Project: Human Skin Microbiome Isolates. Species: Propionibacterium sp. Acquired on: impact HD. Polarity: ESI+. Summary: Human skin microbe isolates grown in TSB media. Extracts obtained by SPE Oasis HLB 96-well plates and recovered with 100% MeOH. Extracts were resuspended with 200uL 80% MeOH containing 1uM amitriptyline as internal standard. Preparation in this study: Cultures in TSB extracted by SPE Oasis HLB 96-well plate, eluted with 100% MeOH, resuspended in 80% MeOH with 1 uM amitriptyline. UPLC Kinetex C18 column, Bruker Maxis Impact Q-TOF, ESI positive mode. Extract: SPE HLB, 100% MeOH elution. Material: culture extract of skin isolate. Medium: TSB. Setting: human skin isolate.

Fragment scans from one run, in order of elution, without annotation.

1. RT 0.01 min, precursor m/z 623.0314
289.9306 8
290.9145 5
331.9430 14
333.9389 5
351.9508 10
353.9452 5
373.9555 5
393.9628 24
413.9700 17
415.9656 15
455.9824 22
457.9775 7
475.9892 24
477.9850 41
540.0037 100
541.0072 10
558.0146 35
623.0315 87

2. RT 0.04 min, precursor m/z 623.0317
269.9238 5
289.9301 9
290.9142 5
291.9258 5
331.9438 13
333.9389 5
351.9499 9
393.9627 24
413.9710 15
415.9665 13
455.9829 22
457.9787 7
475.9896 23
477.9852 40
540.0038 100
541.0059 9
558.0146 33
623.0312 84

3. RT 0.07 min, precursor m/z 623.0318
269.9237 6
289.9306 7
290.9149 5
331.9435 14
351.9503 9
353.9459 5
373.9565 5
393.9638 23
413.9701 14
415.9667 12
455.9830 21
457.9774 7
475.9895 24
477.9850 40
540.0041 100
541.0066 10
558.0147 33
623.0317 90

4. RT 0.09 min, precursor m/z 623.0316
269.9235 5
289.9308 8
329.9474 5
331.9435 14
351.9510 9
353.9469 5
373.9557 5
393.9629 25
413.9701 15
415.9663 15
455.9818 21
457.9791 7
475.9900 24
477.9852 38
540.0037 100
541.0064 9
558.0146 31
623.0314 86

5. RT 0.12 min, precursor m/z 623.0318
269.9220 6
289.9301 8
329.9475 5
331.9433 13
351.9503 9
353.9459 6
373.9549 5
393.9627 24
413.9699 15
415.9660 15
455.9819 20
457.9776 7
475.9895 25
477.9849 39
540.0035 100
541.0062 9
558.0143 31
623.0312 84

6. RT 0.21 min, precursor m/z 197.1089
70.0299 41
70.9230 14
72.0467 14
72.9028 15
98.0292 38
98.9468 31
124.0847 81
124.9914 15
126.0515 15
132.9324 54
141.1144 15
142.9279 14
150.9445 48
153.0429 22
154.0494 100
155.9504 14
169.1115 47
197.1085 39

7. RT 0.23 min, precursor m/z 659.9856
119.9747 14
133.9931 21
149.9885 21
164.0065 14
164.9051 18
172.9591 22
177.0041 27
177.0388 34
191.0560 100
200.0212 28
213.9870 19
219.0631 62
230.9199 17
244.9367 23
254.9699 14
268.9010 16
302.8191 14
365.0993 47

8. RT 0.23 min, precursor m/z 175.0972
70.0306 100
71.0140 6
72.0473 5
100.9793 13
102.9966 5
116.0423 12
118.9902 14
130.0374 4
130.0696 18
133.0072 9
137.0022 9
151.0234 7
175.0967 8

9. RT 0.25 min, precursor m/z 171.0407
106.0358 6
124.0483 8
134.0340 100
135.0373 12
152.0464 18

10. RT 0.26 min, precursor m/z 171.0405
106.0358 7
124.0485 8
134.0340 100
135.0376 11
152.0465 17

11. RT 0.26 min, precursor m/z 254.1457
70.0304 4
98.0296 13
122.0690 3
125.0439 23
166.1113 3
167.0955 40
194.1087 10
195.0929 100
196.0962 7
254.1454 8

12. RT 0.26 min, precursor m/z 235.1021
70.0303 5
81.0116 3
82.0197 9
83.0273 5
93.0134 7
110.0423 100
111.0450 3
121.0123 4
137.0450 3
149.0465 4
154.0494 5
162.0794 15
166.0387 5
207.1052 7
217.0900 8
235.1022 44

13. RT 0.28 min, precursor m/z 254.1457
70.0304 4
98.0297 14
122.0693 4
125.0440 25
166.1112 3
167.0955 41
194.1090 11
195.0930 100
196.0962 7
254.1459 8

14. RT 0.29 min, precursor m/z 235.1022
70.0300 5
82.0198 8
83.0277 6
93.0134 6
110.0423 100
111.0452 4
121.0123 4
149.0462 4
154.0499 5
162.0795 15
166.0387 5
207.1051 7
217.0905 8
235.1023 43

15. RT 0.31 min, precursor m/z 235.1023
70.0302 5
81.0121 3
82.0198 9
83.0276 7
93.0132 6
110.0424 100
111.0454 3
121.0119 4
149.0463 3
154.0499 6
162.0795 15
166.0383 4
207.1051 6
217.0904 7
235.1022 39

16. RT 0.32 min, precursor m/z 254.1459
70.0302 5
98.0294 14
122.0693 4
125.0440 25
166.1111 4
167.0955 44
194.1085 11
195.0930 100
196.0957 7
254.1456 8

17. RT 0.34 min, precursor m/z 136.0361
91.0225 7
91.9929 23
94.0089 7
103.0240 4
109.0221 5
110.0058 4
119.0075 100
120.0102 6
136.0361 33

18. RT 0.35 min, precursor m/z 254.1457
70.0303 5
98.0297 13
122.0687 4
125.0439 24
166.1113 4
167.0954 44
194.1088 14
195.0930 100
196.0962 7
254.1456 9

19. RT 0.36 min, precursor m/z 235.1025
70.0301 6
81.0119 4
82.0197 9
83.0275 6
93.0136 7
110.0425 100
111.0454 3
121.0123 4
149.0464 4
154.0505 5
162.0796 14
166.0389 4
207.1053 6
217.0906 7
235.1022 38

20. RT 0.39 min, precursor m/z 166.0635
77.0050 5
79.0209 5
91.0228 10
93.0387 8
103.0244 95
104.0279 5
120.0531 100
121.0565 7

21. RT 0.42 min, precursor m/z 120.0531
65.0023 8
74.9911 4
77.0047 35
78.0119 6
91.0223 49
93.0237 3
93.0369 4
95.0172 16
96.0229 3
102.0167 13
103.0237 100
104.0268 15
105.0150 13
118.0377 11
120.0529 12

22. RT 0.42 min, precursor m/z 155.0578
70.0303 95
80.0160 7
82.0323 59
83.0401 5
84.0457 3
85.0067 16
98.0298 14
99.0613 18
110.0319 8
114.0124 4
125.0440 6
127.0595 52
130.0405 4
136.0494 3
138.0304 4
153.0427 7
155.0571 100

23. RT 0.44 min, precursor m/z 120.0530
65.0046 4
77.0047 48
78.0117 3
80.0151 5
81.0007 5
91.0224 77
92.0241 6
93.0374 3
95.0192 16
102.0150 11
103.0250 100
104.0274 24
105.0157 20
117.0290 4
118.0381 14
120.0527 15

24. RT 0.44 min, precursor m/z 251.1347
70.0303 4
82.0194 3
93.0134 3
98.0295 10
110.0425 49
122.0690 4
125.0439 22
166.0388 4
167.0954 32
178.1125 14
194.1088 5
195.0931 100
196.0963 5
223.1373 3
251.1343 7

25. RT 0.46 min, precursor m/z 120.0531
65.0032 6
74.9900 4
77.0049 40
78.0099 6
80.0162 3
80.9995 4
91.0231 67
92.0251 6
95.0174 10
102.0157 19
103.0243 100
104.0281 20
105.0146 11
117.0268 7
118.0376 16
120.0530 11

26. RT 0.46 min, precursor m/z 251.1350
70.0302 6
83.0274 4
84.0481 5
86.0642 4
95.0288 3
98.0294 10
110.0423 44
120.0536 5
122.0683 4
125.0442 21
136.0509 4
166.0382 3
167.0952 30
178.1122 12
194.1089 6
195.0929 100
196.0962 5
251.1345 7

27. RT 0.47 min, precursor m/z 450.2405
70.0304 14
112.0585 25
115.0583 13
120.0534 10
140.0562 16
157.0851 53
166.0636 12
175.0972 9
240.1292 30
268.1261 9
276.1202 16
277.1057 12
285.1529 11
286.1374 37
303.1650 60
304.1674 10
433.2126 29
450.2404 100

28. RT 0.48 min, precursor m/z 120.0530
77.0051 37
91.0223 41
92.0241 6
93.0388 5
95.0186 14
102.0159 7
103.0244 100
104.0281 8
105.0149 17
118.0365 11
120.0526 18

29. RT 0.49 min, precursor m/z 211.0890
68.0146 13
70.0301 59
84.0120 9
84.0475 10
86.0279 39
96.0132 8
98.0295 97
110.0423 8
114.0267 96
115.0275 8
120.0535 9
125.0436 9
137.0815 8
146.0365 9
165.0794 25
168.0324 12
193.0770 9
211.0882 100

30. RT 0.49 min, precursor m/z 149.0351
77.0051 22
79.0204 14
84.0494 6
91.0228 24
93.0400 8
95.0179 17
103.0242 100
104.0272 4
120.0533 10
122.0677 3
134.0322 8
135.0025 4
136.0743 4

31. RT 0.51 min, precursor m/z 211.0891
68.0145 10
70.0304 39
84.0120 7
84.0482 13
86.0280 35
96.0140 5
98.0296 88
103.0239 5
110.0424 6
114.0263 98
120.0535 9
138.1015 7
146.0341 6
154.0509 5
165.0797 10
167.0961 7
168.0336 6
211.0888 100

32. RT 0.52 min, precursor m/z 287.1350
70.0303 27
84.0483 15
86.0644 13
110.0421 100
112.0582 20
115.0585 11
120.0532 55
122.0437 18
129.0759 18
167.0701 21
178.0401 13
181.0759 16
183.1285 17
185.0824 33
195.0681 15
229.0833 16
232.1233 25
235.1019 12

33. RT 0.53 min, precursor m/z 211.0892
68.0142 13
70.0303 37
84.0120 6
84.0481 14
86.0279 39
98.0294 91
103.0245 5
110.0423 7
113.0785 4
114.0266 100
115.0281 4
120.0526 11
130.0380 7
138.1016 5
154.0508 7
167.0949 5
168.0338 6
211.0889 96

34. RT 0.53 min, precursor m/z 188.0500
91.0229 21
103.0238 4
115.0257 42
116.0311 7
117.0295 22
118.0372 100
119.0411 7
128.0244 3
142.0400 27
143.0478 73
144.0551 23
146.0350 25
155.0376 3
170.0378 9

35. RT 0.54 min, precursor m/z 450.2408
70.0301 22
112.0583 28
115.0583 17
129.0758 23
136.0492 12
140.0570 17
157.0847 60
166.0642 14
175.0968 14
181.0759 58
188.0503 17
240.1292 32
276.1208 17
277.1051 12
286.1381 42
303.1653 67
433.2130 29
450.2406 100

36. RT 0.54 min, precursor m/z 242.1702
84.0481 60
85.0070 19
86.0643 29
96.0495 12
112.0471 32
113.0060 24
113.0787 63
114.0145 10
125.0438 12
129.0757 14
141.0770 100
152.1193 48
169.0751 12
170.0831 17
180.1170 9
181.0759 28
197.1452 54
225.1418 86

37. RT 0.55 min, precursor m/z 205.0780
91.0226 10
115.0261 24
116.0316 4
117.0304 15
118.0374 100
119.0408 5
130.0388 18
132.0546 29
142.0402 23
143.0479 46
144.0555 34
146.0354 70
147.0387 4
159.0684 11
170.0378 15
188.0496 7

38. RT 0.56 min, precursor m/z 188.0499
91.0228 26
103.0239 3
115.0261 48
116.0317 10
117.0299 22
118.0372 100
119.0404 9
128.0238 3
142.0401 26
143.0479 84
144.0546 24
146.0352 27
155.0363 3
170.0378 9

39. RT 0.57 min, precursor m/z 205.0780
91.0228 10
115.0260 24
116.0310 3
117.0303 16
118.0372 100
119.0408 5
130.0388 17
132.0545 26
142.0400 22
143.0480 46
144.0556 35
146.0353 72
147.0389 4
159.0683 11
170.0380 16
188.0502 9

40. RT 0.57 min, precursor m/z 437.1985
70.0302 22
110.0422 11
115.0584 6
127.0599 10
129.0757 7
136.0501 76
137.0535 9
141.0774 4
155.0580 9
156.0532 10
169.0756 4
169.1118 5
188.0509 4
203.0834 100
204.0862 10
207.0936 23
212.1214 10
269.1470 5

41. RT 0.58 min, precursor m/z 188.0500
91.0227 27
115.0259 46
116.0317 10
117.0300 23
118.0372 100
119.0402 7
142.0401 28
143.0479 80
144.0548 24
146.0352 24
170.0379 10

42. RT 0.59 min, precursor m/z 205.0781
91.0226 10
115.0260 24
116.0308 4
117.0303 17
118.0373 100
119.0406 6
130.0388 18
132.0546 27
142.0402 23
143.0480 47
144.0556 36
146.0354 73
147.0389 4
159.0684 13
170.0376 16
188.0502 8

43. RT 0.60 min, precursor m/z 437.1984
70.0303 24
84.0480 4
110.0429 11
115.0586 7
127.0600 9
129.0757 6
136.0500 81
137.0533 9
155.0582 10
156.0537 9
169.1110 4
188.0498 9
203.0834 100
204.0865 9
207.0937 22
208.0961 4
212.1212 11
269.1455 6

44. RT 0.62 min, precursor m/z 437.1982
70.0301 25
110.0425 17
115.0585 8
127.0597 12
129.0757 8
136.0499 86
137.0534 10
146.0358 9
155.0575 14
156.0536 13
188.0505 25
189.0571 6
203.0835 100
204.0867 10
205.0788 6
207.0938 24
212.1207 14
269.1461 6

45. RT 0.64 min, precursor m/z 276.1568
84.0481 28
91.0228 79
112.0470 18
113.0064 15
120.0530 100
121.0562 8
129.0756 8
130.0386 21
136.0499 20
147.0673 15
168.0670 8
175.0650 82
186.1068 44
203.0623 12
214.1044 8
231.1321 39
259.1293 73
260.1319 8

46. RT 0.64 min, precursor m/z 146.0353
89.0071 6
90.0142 8
91.0226 100
92.0254 5
111.9924 15
113.0010 38
114.0043 4
114.9963 5
115.0262 24
116.0279 8
117.0295 80
118.0368 51
126.0104 9
127.0279 5
142.0394 6
143.0474 32
144.0226 7
144.0547 23

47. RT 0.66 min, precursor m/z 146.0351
89.0068 5
90.0145 5
91.0227 100
92.0261 6
103.0237 4
111.9930 18
113.0007 43
114.0032 5
115.0262 21
116.0302 6
117.0295 72
118.0373 52
126.0103 9
127.0263 4
142.0412 5
143.0478 28
144.0235 8
144.0547 25

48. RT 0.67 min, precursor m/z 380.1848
70.0297 5
84.0122 7
84.0482 4
86.0641 15
110.0423 92
111.0453 6
120.0528 5
127.0595 3
129.0753 8
136.0504 13
146.0354 3
156.0534 100
157.0566 6
173.1066 7
188.0503 5
197.1086 16
269.1461 4
380.1844 13

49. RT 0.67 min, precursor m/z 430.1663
110.0425 19
144.0560 6
146.0355 29
159.0687 5
166.0392 3
176.0606 19
188.0504 100
189.0544 9
204.0579 4
205.0783 13
211.0894 5
221.0857 36
222.0885 5
249.0825 15

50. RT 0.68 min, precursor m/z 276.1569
84.0483 35
91.0228 79
103.0247 8
112.0472 20
113.0062 19
120.0531 100
129.0755 8
130.0384 21
136.0507 9
147.0673 14
168.0665 9
175.0648 72
186.1069 39
203.0618 9
214.1046 8
231.1322 32
259.1292 61
260.1320 7

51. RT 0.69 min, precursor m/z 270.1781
84.0476 3
86.0642 5
98.0295 28
110.0358 4
113.0789 7
138.1020 13
141.0772 12
166.1002 15
183.1283 75
184.1311 7
211.1255 100
212.1285 9
253.1507 5
270.1784 14

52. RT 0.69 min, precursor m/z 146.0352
89.0068 8
90.0139 6
91.0229 100
92.0257 7
103.0247 4
111.9932 10
113.0005 19
115.0257 21
116.0296 7
117.0294 79
118.0369 51
126.0106 5
127.0279 4
128.0243 4
142.0408 6
143.0484 26
144.0228 7
144.0553 29

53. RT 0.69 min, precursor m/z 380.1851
70.0308 4
84.0120 6
84.0476 4
86.0643 14
93.0133 3
95.0292 4
110.0423 100
111.0448 5
120.0533 5
129.0760 7
136.0498 8
156.0532 100
157.0560 8
173.1065 6
188.0505 5
197.1088 18
269.1458 4
380.1837 12

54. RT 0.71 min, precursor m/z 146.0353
65.0033 3
89.0070 9
90.0148 8
91.0228 100
92.0264 4
103.0247 4
111.9925 5
113.0006 13
115.0260 23
116.0310 9
117.0294 69
118.0367 50
119.0400 4
142.0395 7
143.0480 26
144.0544 32

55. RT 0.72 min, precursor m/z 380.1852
70.0307 4
84.0119 6
86.0642 14
95.0294 4
110.0423 94
111.0452 8
120.0532 5
127.0607 3
129.0749 5
136.0499 7
141.0399 3
155.0579 3
156.0532 100
157.0561 8
173.1067 6
188.0500 6
197.1090 20
380.1842 13

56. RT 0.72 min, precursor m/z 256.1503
70.0303 89
84.0480 43
86.0639 16
110.0422 14
120.0534 9
127.0597 71
129.0757 42
130.0598 57
147.0885 68
155.0579 32
183.1282 46
195.0928 15
209.1089 8
211.1258 10
226.1369 20
227.1230 6
244.1496 100
245.1516 10

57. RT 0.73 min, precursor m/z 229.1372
70.0300 34
72.0463 19
84.0483 100
85.0071 24
86.0642 55
96.0497 13
110.0425 13
113.0072 7
113.0788 54
114.0835 7
116.0425 58
129.0755 57
141.0770 79
142.0800 14
152.1194 12
169.0753 10
197.1454 9
211.0895 10

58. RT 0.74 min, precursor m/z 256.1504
70.0303 90
84.0483 37
86.0642 14
110.0424 8
127.0599 69
129.0757 44
130.0600 55
147.0884 71
148.0908 5
155.0576 31
183.1284 43
195.0937 9
209.1090 8
211.1250 9
226.1381 16
227.1225 5
244.1497 100
245.1528 9

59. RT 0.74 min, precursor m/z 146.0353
65.0027 5
89.0065 6
90.0144 7
91.0228 100
92.0255 4
113.0000 4
115.0258 22
116.0296 8
117.0297 82
118.0369 53
119.0404 3
127.0278 4
128.0252 3
142.0395 6
143.0484 24
144.0551 28

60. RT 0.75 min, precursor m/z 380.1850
84.0121 4
86.0641 12
95.0290 3
110.0424 93
111.0454 5
120.0530 4
129.0757 3
136.0504 5
156.0531 100
157.0562 8
173.1076 4
188.0501 5
197.1086 18
269.1466 3
380.1844 14

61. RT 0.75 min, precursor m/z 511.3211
70.0304 8
84.0480 4
127.0600 35
128.0624 3
129.0758 15
130.0600 6
147.0885 21
155.0578 65
156.0601 8
188.0499 4
226.1378 13
240.1544 5
244.1497 100
245.1525 16
250.1390 5
268.1507 4
511.3207 22

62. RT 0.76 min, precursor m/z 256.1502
70.0302 100
84.0484 41
86.0644 16
110.0431 7
115.0587 4
127.0598 64
129.0757 41
130.0597 52
147.0885 65
155.0577 28
183.1283 38
195.0932 6
209.1102 7
211.1256 8
226.1373 16
227.1211 5
244.1497 88
245.1523 7

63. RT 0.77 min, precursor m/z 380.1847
84.0123 6
86.0640 12
95.0299 3
110.0424 96
111.0452 5
136.0496 5
141.0408 3
156.0533 100
157.0560 7
173.1061 4
188.0505 4
197.1086 17
269.1460 4
380.1849 13

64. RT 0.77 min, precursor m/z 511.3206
70.0304 6
84.0484 4
86.0643 3
127.0600 37
128.0632 3
129.0757 15
130.0604 7
147.0884 21
155.0580 64
156.0600 7
188.0507 4
226.1377 13
240.1541 5
244.1498 100
245.1531 16
250.1399 5
268.1522 4
511.3202 19

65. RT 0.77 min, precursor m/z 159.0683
89.0069 7
91.0230 4
98.9446 4
103.0241 6
105.0401 7
115.0261 80
116.0241 10
117.0292 98
118.0343 9
130.0387 100
131.0450 14
132.0544 56
133.0580 5
140.0247 11
142.0403 22
143.0469 11
157.0526 3
159.0682 16

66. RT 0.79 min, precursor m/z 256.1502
70.0304 100
71.0335 5
84.0481 44
86.0644 14
110.0426 6
127.0598 72
129.0756 39
130.0597 56
147.0885 70
155.0578 29
183.1282 39
195.0934 7
209.1099 6
211.1255 6
226.1372 15
227.1210 5
244.1495 92
245.1529 7

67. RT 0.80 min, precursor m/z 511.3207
70.0306 6
84.0485 4
127.0598 36
128.0627 3
129.0762 15
130.0603 6
147.0884 21
155.0578 65
156.0600 7
188.0507 5
226.1378 14
227.1404 3
240.1537 6
244.1497 100
245.1532 14
250.1393 4
268.1521 4
511.3200 18

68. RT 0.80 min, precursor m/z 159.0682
89.0074 5
91.0219 5
98.9451 6
103.0249 8
105.0403 10
115.0261 67
116.0228 12
117.0293 100
118.0328 6
130.0387 86
131.0438 9
132.0544 57
133.0579 5
140.0240 10
142.0401 23
143.0470 9
157.0526 6
159.0672 10

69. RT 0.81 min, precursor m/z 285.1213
70.0302 5
82.0202 7
83.0273 7
84.0484 5
93.0137 5
95.0292 4
110.0423 100
111.0453 4
120.0533 41
130.0390 5
130.9752 5
166.0384 7
212.0999 36
213.1032 4
224.1004 4
257.1250 8
268.0933 6
285.1210 20

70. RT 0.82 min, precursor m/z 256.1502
70.0302 94
84.0483 48
86.0641 14
110.0424 10
115.0582 7
120.0531 8
127.0599 72
129.0754 42
130.0598 52
147.0885 70
155.0578 36
183.1283 42
195.0928 11
209.1092 8
211.1253 8
226.1374 18
244.1496 100
245.1528 8

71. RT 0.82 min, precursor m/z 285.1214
70.0304 6
82.0197 8
83.0277 6
84.0485 6
93.0140 5
95.0297 4
103.0242 3
110.0423 100
111.0455 4
120.0531 45
129.0754 4
130.0390 4
130.9752 5
166.0384 6
212.0997 35
257.1239 9
268.0937 6
285.1208 20

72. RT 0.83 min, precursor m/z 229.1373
69.0351 4
70.0298 42
72.0461 23
84.0112 6
84.0482 41
85.0068 17
86.0642 58
110.0417 7
113.0062 8
113.0791 27
116.0424 100
129.0759 22
141.0769 43
142.0798 7
152.1199 5
169.0758 8
197.1470 5
211.0879 6

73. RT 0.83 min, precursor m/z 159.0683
89.0057 5
90.0148 4
91.0230 6
98.9439 5
103.0240 8
105.0411 7
115.0260 65
116.0227 10
117.0293 100
118.0326 8
130.0386 84
131.0443 13
132.0545 59
133.0582 5
140.0245 8
142.0403 20
143.0471 10
159.0684 12

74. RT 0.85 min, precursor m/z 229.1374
69.0344 5
70.0305 44
72.0464 19
84.0117 6
84.0486 27
85.0067 14
86.0640 69
96.0502 7
110.0425 10
113.0059 8
113.0795 31
114.0806 4
116.0426 100
129.0765 12
141.0768 43
142.0798 8
169.0751 6
211.0900 5
